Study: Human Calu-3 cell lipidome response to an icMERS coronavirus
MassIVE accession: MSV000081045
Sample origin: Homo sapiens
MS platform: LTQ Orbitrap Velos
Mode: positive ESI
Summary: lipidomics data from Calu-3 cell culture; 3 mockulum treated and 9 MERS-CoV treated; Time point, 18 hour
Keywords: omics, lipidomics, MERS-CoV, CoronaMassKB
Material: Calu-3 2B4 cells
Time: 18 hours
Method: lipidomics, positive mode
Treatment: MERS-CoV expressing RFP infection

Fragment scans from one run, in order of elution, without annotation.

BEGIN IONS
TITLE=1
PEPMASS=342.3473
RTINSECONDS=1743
282.315 66
296.331 1
298.311 3
300.326 5
312.325 2
314.343 1
324.326 100
END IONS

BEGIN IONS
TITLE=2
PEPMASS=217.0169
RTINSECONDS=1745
108.988 4
110.998 10
114.997 6
119.160 16
133.113 14
135.157 4
147.121 13
155.032 45
157.118 100
158.065 4
159.074 5
161.117 22
173.085 57
174.038 5
174.998 29
175.979 7
180.225 7
189.066 9
198.190 10
199.152 66
200.029 14
208.112 6
END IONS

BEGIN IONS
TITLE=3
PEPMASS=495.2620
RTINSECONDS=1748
211.051 5
227.100 16
239.237 7
295.223 6
305.316 5
363.233 5
365.381 5
407.382 8
411.142 5
420.713 7
421.467 5
423.427 22
435.448 26
437.257 8
439.252 48
447.489 6
449.369 8
459.415 15
463.466 7
476.575 27
477.516 100
478.384 10
END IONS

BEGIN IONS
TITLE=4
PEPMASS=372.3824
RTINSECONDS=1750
88.020 2
102.097 3
116.072 1
259.228 2
283.224 5
287.980 1
296.312 96
297.334 7
300.301 50
301.340 5
310.189 2
311.313 11
312.212 1
316.298 1
329.115 1
330.057 4
331.178 1
336.385 18
354.339 45
355.320 12
356.121 3
372.378 100
END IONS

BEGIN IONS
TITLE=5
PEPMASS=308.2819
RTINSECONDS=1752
95.114 2
121.100 2
132.982 2
137.019 4
149.123 3
151.102 3
153.102 2
166.974 2
175.038 3
177.179 3
179.207 3
184.182 4
193.223 2
207.236 4
212.225 5
224.253 2
238.237 3
249.230 2
266.175 2
273.300 36
290.341 13
291.285 100
END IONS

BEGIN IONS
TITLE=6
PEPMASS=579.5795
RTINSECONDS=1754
184.126 2
268.163 1
279.343 2
284.273 35
296.258 100
340.081 2
437.115 12
437.942 4
446.158 4
447.278 2
491.434 2
518.791 2
519.451 5
521.479 2
523.192 8
524.266 2
533.577 2
543.695 1
561.433 20
562.481 6
563.164 4
564.220 1
END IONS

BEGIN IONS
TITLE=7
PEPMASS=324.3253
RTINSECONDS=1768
95.069 18
97.066 16
109.124 17
111.031 25
128.092 13
139.142 12
142.166 26
149.140 18
156.071 60
163.210 21
165.169 13
170.102 66
180.207 12
184.231 62
198.248 64
226.187 46
254.257 66
265.236 75
268.260 42
288.272 21
289.329 16
306.306 100
END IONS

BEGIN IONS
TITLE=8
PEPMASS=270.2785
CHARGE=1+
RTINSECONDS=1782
71.093 5
88.082 14
102.085 15
116.090 9
121.045 4
123.138 6
125.152 5
139.081 6
158.080 8
169.217 5
172.177 4
186.193 7
207.046 5
210.176 6
214.178 7
216.217 4
225.206 5
233.289 8
234.291 15
235.243 39
252.238 49
253.209 100
END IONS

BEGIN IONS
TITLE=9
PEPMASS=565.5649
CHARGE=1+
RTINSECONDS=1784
100.022 8
119.024 9
128.954 26
149.134 8
154.869 9
164.921 12
171.138 68
172.142 46
227.200 79
228.204 74
255.071 8
282.280 23
284.295 100
348.186 9
349.424 8
359.015 10
410.470 9
432.829 8
459.536 9
END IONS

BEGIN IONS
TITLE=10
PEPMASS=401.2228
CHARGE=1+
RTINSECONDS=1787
193.112 2
275.282 1
289.220 3
300.336 6
301.283 3
311.354 4
312.370 2
340.740 2
343.301 1
345.207 100
346.316 4
354.375 2
365.339 3
382.426 6
383.365 15
384.363 3
392.999 2
END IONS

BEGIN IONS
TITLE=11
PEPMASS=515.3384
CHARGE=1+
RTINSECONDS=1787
109.101 1
128.954 3
148.028 1
155.877 1
164.920 2
192.925 1
313.236 1
315.030 1
347.140 4
385.191 5
403.203 19
441.255 33
443.323 1
459.266 100
497.313 3
END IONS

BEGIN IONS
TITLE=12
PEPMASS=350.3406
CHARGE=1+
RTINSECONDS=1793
86.022 10
88.059 100
170.122 12
179.211 8
184.177 23
198.127 30
212.191 31
224.245 10
226.190 24
238.260 11
240.204 26
245.239 52
252.253 17
254.258 29
263.252 32
266.275 24
268.241 25
280.346 16
294.338 15
308.332 10
332.388 22
333.318 15
END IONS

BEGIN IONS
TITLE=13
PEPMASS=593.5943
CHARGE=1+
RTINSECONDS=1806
275.236 3
282.340 6
283.255 9
284.275 70
293.348 3
309.694 1
310.318 100
311.335 14
312.375 9
512.279 1
533.623 2
535.528 1
536.307 1
549.566 1
575.549 8
576.559 1
585.103 1
END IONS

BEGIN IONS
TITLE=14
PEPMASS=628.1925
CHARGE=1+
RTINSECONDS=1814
207.041 6
223.010 40
225.009 4
267.022 3
281.082 4
297.152 3
342.349 3
355.103 40
371.114 100
383.335 4
429.188 4
439.402 4
445.131 29
567.359 5
568.449 6
569.404 5
570.405 4
592.624 5
593.256 25
609.541 11
610.526 13
611.429 16
END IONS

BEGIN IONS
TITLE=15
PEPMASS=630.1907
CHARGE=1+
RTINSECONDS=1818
223.035 24
224.012 13
225.061 21
298.258 9
334.231 10
355.137 27
356.134 14
357.147 35
371.121 54
372.121 44
373.117 100
445.295 18
446.431 18
447.250 46
545.355 20
569.556 10
584.513 11
594.613 10
595.311 60
611.597 40
612.607 64
613.501 27
END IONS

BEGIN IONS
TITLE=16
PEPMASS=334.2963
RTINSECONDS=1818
114.879 86
165.036 84
270.791 96
272.250 90
297.981 100
323.328 84
END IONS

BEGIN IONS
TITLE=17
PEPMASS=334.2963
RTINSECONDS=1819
72.102 3
137.064 3
177.150 4
184.155 2
190.124 2
194.127 2
196.146 5
198.140 4
201.149 2
203.153 2
210.154 5
219.160 4
222.184 5
224.251 3
233.204 4
238.253 3
264.304 4
278.281 5
289.750 3
299.309 40
316.332 41
317.282 100
END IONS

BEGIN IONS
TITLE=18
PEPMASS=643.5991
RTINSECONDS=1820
265.128 9
310.379 11
334.215 16
531.539 66
540.729 9
545.565 10
555.599 13
569.111 11
581.079 10
583.499 22
584.635 21
585.514 25
586.751 10
587.469 10
599.634 10
611.354 12
613.666 9
625.591 50
626.565 34
628.749 9
634.962 12
643.598 100
END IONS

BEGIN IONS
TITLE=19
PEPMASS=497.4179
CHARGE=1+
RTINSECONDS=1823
353.315 7
371.308 3
407.403 13
425.397 100
479.442 42
480.382 1
END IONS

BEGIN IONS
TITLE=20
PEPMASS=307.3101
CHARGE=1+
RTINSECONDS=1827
95.068 6
97.075 4
109.114 5
123.119 8
125.114 5
137.082 5
139.088 4
149.021 4
151.174 7
163.112 4
177.044 6
191.157 11
193.242 5
205.186 14
219.242 4
233.215 5
247.180 5
251.169 6
271.331 3
272.314 5
289.256 100
290.299 8
END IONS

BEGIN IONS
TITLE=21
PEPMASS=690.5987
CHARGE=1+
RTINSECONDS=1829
90.082 6
99.999 8
114.011 8
135.107 7
171.993 7
184.073 100
215.916 7
478.913 9
617.392 8
631.972 7
END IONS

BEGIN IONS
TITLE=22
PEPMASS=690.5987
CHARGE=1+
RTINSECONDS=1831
184.148 31
380.255 19
381.271 64
384.098 18
406.315 27
407.340 16
409.194 21
496.374 22
549.511 52
558.472 17
573.179 27
611.588 21
616.647 18
629.703 22
630.580 61
631.564 21
632.483 30
634.580 28
635.523 24
672.731 100
673.585 99
674.599 17
END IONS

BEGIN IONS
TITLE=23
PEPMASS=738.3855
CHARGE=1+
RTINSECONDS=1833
329.321 2
532.365 1
546.273 3
547.431 2
548.326 54
639.525 3
677.529 1
678.640 2
679.681 2
680.716 2
681.433 2
682.422 1
694.358 9
695.415 100
696.595 1
719.653 1
720.586 5
723.486 1
END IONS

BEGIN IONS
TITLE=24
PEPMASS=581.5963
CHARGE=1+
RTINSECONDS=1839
147.116 1
239.047 3
284.295 24
298.310 100
301.237 1
302.241 1
312.326 2
337.024 11
393.087 17
419.353 3
469.117 8
493.418 1
525.180 35
END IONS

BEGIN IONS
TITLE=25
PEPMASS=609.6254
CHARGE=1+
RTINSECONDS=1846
298.317 100
299.334 15
300.337 7
310.318 7
311.349 11
312.337 90
323.298 1
324.336 1
325.268 1
355.194 6
537.575 3
549.611 2
551.540 2
573.546 1
591.477 7
592.544 4
END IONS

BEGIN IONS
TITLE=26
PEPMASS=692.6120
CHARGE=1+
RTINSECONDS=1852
183.995 21
310.362 7
329.247 68
334.263 31
380.319 5
381.294 22
383.386 10
387.225 13
409.199 5
437.300 5
505.486 6
519.462 6
547.620 5
577.567 28
614.926 5
632.391 13
633.427 7
634.452 13
635.531 100
649.666 5
674.624 35
675.572 33
END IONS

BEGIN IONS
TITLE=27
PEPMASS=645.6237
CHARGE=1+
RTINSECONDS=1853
184.091 3
318.272 1
325.345 1
334.305 100
348.316 2
362.312 1
533.475 2
557.534 3
559.439 2
565.492 1
585.478 5
587.509 3
599.670 2
601.585 2
609.635 1
627.568 13
628.594 4
637.340 1
END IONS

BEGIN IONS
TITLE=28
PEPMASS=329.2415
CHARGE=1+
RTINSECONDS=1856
136.934 4
161.100 4
175.134 7
182.966 4
197.095 8
203.140 4
209.033 11
217.181 4
233.226 4
250.938 15
252.966 33
255.155 15
259.247 3
268.290 7
269.200 7
280.336 7
294.352 4
298.286 100
299.372 25
301.230 5
311.300 52
312.242 10
END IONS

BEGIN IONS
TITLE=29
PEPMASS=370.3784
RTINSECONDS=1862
106.004 2
116.107 2
195.080 8
253.187 2
268.338 1
280.327 2
282.299 3
295.034 5
297.299 7
298.240 30
309.332 1
311.238 3
314.339 3
316.289 7
328.949 26
334.368 4
340.399 100
341.213 2
342.369 3
352.368 72
353.252 23
355.148 2
END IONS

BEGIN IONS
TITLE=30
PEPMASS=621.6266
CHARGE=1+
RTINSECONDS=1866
275.245 2
293.313 3
310.281 68
311.312 10
312.301 100
323.199 1
603.539 2
END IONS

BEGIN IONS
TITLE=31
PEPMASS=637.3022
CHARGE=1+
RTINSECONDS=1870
147.117 2
239.047 2
295.109 1
329.243 17
330.246 20
331.249 4
337.024 10
393.086 22
469.117 6
525.179 48
581.242 100
637.305 11
END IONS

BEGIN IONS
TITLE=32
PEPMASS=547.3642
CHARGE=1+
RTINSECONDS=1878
164.871 5
262.744 7
307.304 6
331.742 6
353.248 5
375.429 4
429.178 9
431.450 8
459.479 5
465.475 5
473.467 5
477.387 5
486.734 9
487.491 31
488.652 10
489.507 42
491.313 8
501.385 7
511.618 17
528.682 23
529.472 100
530.533 28
END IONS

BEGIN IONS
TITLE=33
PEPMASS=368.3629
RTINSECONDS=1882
95.040 1
123.049 1
251.286 1
256.276 2
269.304 2
279.284 2
296.359 2
297.212 38
308.323 2
309.308 7
310.343 3
311.186 1
312.332 3
315.223 9
323.295 2
326.176 2
327.175 3
332.387 2
333.272 2
340.351 25
350.349 100
351.311 29
END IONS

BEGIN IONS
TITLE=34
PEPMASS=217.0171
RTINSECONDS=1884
93.112 5
111.077 22
113.083 4
114.132 13
115.012 3
119.072 10
133.071 29
135.024 5
143.131 8
147.116 26
155.111 32
156.119 3
157.084 100
157.843 5
159.159 3
161.117 18
173.110 77
175.100 32
175.981 13
181.073 5
199.160 66
200.926 4
END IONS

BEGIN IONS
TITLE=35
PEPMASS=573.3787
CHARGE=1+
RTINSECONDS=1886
289.094 9
311.275 9
407.454 7
419.432 8
431.458 13
485.497 7
488.228 13
495.348 7
499.238 12
512.732 11
513.533 16
514.617 7
515.565 50
527.815 8
529.286 11
530.316 7
537.502 13
538.380 13
554.622 35
555.535 100
556.590 36
557.782 15
END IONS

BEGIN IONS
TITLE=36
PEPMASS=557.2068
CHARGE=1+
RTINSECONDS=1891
182.185 2
183.121 21
340.039 25
357.335 5
363.137 1
425.466 1
472.357 3
475.196 1
481.494 1
483.495 1
497.379 3
498.478 1
499.459 3
501.451 3
511.490 1
521.603 3
522.512 10
523.636 3
538.547 11
539.733 55
540.342 100
541.372 1
END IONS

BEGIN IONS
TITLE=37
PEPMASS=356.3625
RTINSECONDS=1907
90.105 15
103.143 4
124.107 3
163.012 3
254.298 6
268.136 3
271.032 5
272.200 7
281.245 3
284.316 8
295.313 5
296.269 8
298.266 3
300.314 6
301.363 3
311.312 8
312.366 6
320.313 4
321.364 7
326.673 4
338.411 100
339.262 17
END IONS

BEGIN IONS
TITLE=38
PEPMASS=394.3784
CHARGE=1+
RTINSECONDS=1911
95.021 3
109.139 2
124.061 2
130.079 12
139.134 3
151.154 3
268.284 4
282.282 21
293.302 3
295.746 4
310.373 3
334.290 6
336.362 22
338.259 5
348.426 6
352.329 8
358.395 14
359.443 18
362.343 3
366.377 11
376.373 100
377.388 99
END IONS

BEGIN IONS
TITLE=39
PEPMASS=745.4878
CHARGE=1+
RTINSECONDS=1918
105.034 2
110.148 2
112.870 2
116.021 2
117.070 21
128.953 4
163.111 7
184.073 39
185.077 4
193.101 30
219.115 2
219.174 100
263.034 2
264.770 2
284.270 2
295.149 3
449.131 2
493.689 2
621.023 2
690.904 2
693.550 2
745.495 8
END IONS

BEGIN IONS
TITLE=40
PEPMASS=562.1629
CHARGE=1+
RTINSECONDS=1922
96.076 18
104.106 37
111.035 15
128.953 47
160.904 17
192.218 16
232.889 18
274.047 24
314.145 15
314.381 18
334.235 40
361.284 30
385.024 17
502.335 79
505.220 100
END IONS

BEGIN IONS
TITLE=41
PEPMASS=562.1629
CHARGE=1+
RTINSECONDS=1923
334.341 13
361.405 21
445.501 12
450.706 7
477.223 17
487.477 13
499.490 7
501.490 28
502.357 53
503.507 21
504.354 26
505.225 32
506.317 17
515.617 9
525.675 9
526.546 10
527.541 8
530.482 10
543.531 74
544.489 100
545.404 25
553.903 11
END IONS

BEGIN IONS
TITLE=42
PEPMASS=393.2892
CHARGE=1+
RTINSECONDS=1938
71.063 16
72.029 5
113.040 23
114.037 17
115.030 4
148.912 100
149.914 90
150.912 60
166.966 24
167.938 23
168.933 16
262.112 7
263.126 9
279.092 16
280.132 66
281.114 89
333.344 5
335.302 23
337.225 6
374.303 6
375.297 34
376.347 17
END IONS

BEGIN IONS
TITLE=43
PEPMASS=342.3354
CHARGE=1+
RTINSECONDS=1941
204.984 4
219.803 4
248.740 5
270.316 7
297.304 5
312.328 16
314.343 12
324.328 11
342.339 100
END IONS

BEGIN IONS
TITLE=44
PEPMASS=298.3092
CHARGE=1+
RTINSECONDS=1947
71.104 6
88.079 7
97.048 5
102.084 8
116.131 4
123.157 4
165.142 5
179.217 6
193.134 4
199.205 6
225.267 4
235.269 10
238.174 5
239.263 6
245.245 8
248.294 4
253.202 14
261.326 4
262.238 4
263.258 42
280.319 100
281.219 96
END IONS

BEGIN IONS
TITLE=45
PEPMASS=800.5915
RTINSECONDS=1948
128.953 11
150.006 6
170.183 6
184.073 100
186.846 7
231.867 6
262.718 6
328.133 9
389.442 7
410.358 7
495.196 7
522.572 7
653.727 7
693.915 7
END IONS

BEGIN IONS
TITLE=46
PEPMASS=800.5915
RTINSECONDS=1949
183.980 100
410.503 29
443.659 18
593.847 33
601.632 26
615.616 44
650.477 25
659.562 38
715.387 71
716.205 43
719.141 22
740.503 26
741.720 18
742.827 20
744.310 26
747.455 23
754.832 24
755.703 22
757.443 25
765.594 41
782.683 77
783.584 36
END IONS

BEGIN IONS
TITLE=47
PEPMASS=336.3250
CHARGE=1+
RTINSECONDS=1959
72.064 13
98.045 6
135.109 2
139.988 5
154.056 6
168.038 12
182.138 7
196.142 6
210.195 5
224.187 5
226.232 2
238.148 6
240.217 1
247.266 5
252.224 5
266.204 6
280.299 7
294.346 2
301.307 19
318.336 3
319.310 47
336.324 100
END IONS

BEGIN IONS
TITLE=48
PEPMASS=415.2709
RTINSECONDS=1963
171.005 13
172.009 8
189.016 33
190.019 19
191.021 2
301.141 49
302.144 100
303.147 13
415.272 45
END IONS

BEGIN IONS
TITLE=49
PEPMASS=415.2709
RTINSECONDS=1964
149.064 1
171.052 2
171.986 2
189.014 2
190.006 2
191.206 1
229.115 7
301.145 52
302.126 100
303.152 19
327.242 2
331.120 1
377.367 2
379.437 3
396.371 6
397.360 15
398.311 4
406.421 2
END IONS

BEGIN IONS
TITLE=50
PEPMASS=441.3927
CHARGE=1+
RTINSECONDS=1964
95.084 21
111.044 27
128.954 46
135.116 22
155.879 18
157.931 19
193.187 18
233.154 32
278.022 22
282.129 17
296.174 21
299.162 26
305.708 21
329.171 39
338.758 19
367.900 21
382.158 20
385.194 85
385.236 100
END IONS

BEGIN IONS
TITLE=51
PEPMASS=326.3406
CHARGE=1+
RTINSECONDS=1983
95.101 3
97.109 8
109.066 4
111.113 7
123.091 4
137.155 3
151.174 3
165.188 3
228.243 18
241.276 4
249.255 11
250.976 3
256.231 9
257.294 2
266.119 7
267.272 100
284.313 13
291.340 3
294.216 3
307.330 12
308.320 30
309.326 7
END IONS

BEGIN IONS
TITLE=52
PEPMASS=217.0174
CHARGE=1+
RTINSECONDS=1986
72.075 2
88.968 2
95.104 6
101.122 3
107.096 2
111.021 8
115.071 13
129.071 6
134.963 1
141.141 6
147.138 15
155.024 78
157.135 87
158.005 11
161.127 22
173.045 100
175.973 6
181.226 2
189.226 2
193.900 2
199.070 82
200.109 3
END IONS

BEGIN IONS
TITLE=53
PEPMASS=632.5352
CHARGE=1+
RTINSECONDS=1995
363.379 2
364.297 4
365.279 2
446.366 1
475.434 4
476.450 18
477.437 19
478.464 4
502.522 3
518.466 26
519.463 100
520.438 33
559.531 2
560.567 1
616.557 4
END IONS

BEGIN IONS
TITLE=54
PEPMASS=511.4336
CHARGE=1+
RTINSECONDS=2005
367.381 8
385.333 4
421.421 15
439.454 100
492.850 2
493.523 41
END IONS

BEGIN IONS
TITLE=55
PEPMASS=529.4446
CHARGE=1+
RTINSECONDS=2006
209.137 3
217.041 4
217.948 3
297.148 5
369.314 4
387.770 4
411.856 3
439.344 5
444.014 4
444.987 5
447.053 6
455.453 5
457.478 3
465.567 3
469.252 11
470.221 6
471.358 9
473.424 18
475.571 4
485.393 5
511.464 100
512.551 22
END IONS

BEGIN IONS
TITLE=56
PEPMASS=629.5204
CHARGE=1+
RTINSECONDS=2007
100.112 1
140.107 1
363.274 2
364.282 1
388.283 1
431.337 22
444.344 1
452.975 1
461.334 3
469.397 1
475.399 8
487.399 3
490.423 1
500.407 1
517.397 40
543.462 11
555.461 2
556.466 3
557.472 2
573.463 1
614.498 2
629.519 100
END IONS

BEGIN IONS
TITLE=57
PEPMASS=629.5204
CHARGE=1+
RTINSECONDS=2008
363.286 6
364.265 6
431.355 25
461.404 7
475.451 20
476.444 22
487.425 10
500.416 2
501.449 4
517.448 100
518.434 99
543.474 18
555.444 3
556.515 4
557.520 3
558.534 3
594.240 5
599.551 3
611.414 4
612.412 4
614.602 2
615.539 3
END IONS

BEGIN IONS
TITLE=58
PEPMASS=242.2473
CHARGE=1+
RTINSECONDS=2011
97.095 5
102.044 8
111.029 3
114.116 7
116.101 6
128.107 5
136.178 4
152.013 3
169.083 5
172.095 8
182.102 27
183.059 11
184.157 4
186.170 3
200.160 6
201.019 4
205.180 5
206.209 19
207.081 4
214.168 4
224.222 51
225.149 100
END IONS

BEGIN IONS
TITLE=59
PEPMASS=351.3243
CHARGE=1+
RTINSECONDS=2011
95.085 55
97.101 35
109.101 68
111.117 27
113.060 42
123.117 68
137.133 96
141.091 41
151.148 41
165.127 32
165.164 27
179.143 21
179.179 25
183.138 100
197.154 22
207.174 28
221.190 21
249.221 23
315.305 22
333.315 62
334.319 24
351.322 79
END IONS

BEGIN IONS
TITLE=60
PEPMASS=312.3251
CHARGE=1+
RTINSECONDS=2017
88.116 6
95.010 5
97.086 6
102.003 10
111.098 5
115.999 6
121.086 4
125.119 4
130.063 6
135.054 4
144.038 4
200.160 5
226.829 6
228.144 5
256.283 5
257.274 5
275.343 6
276.239 38
277.228 22
293.245 6
294.274 100
295.265 41
END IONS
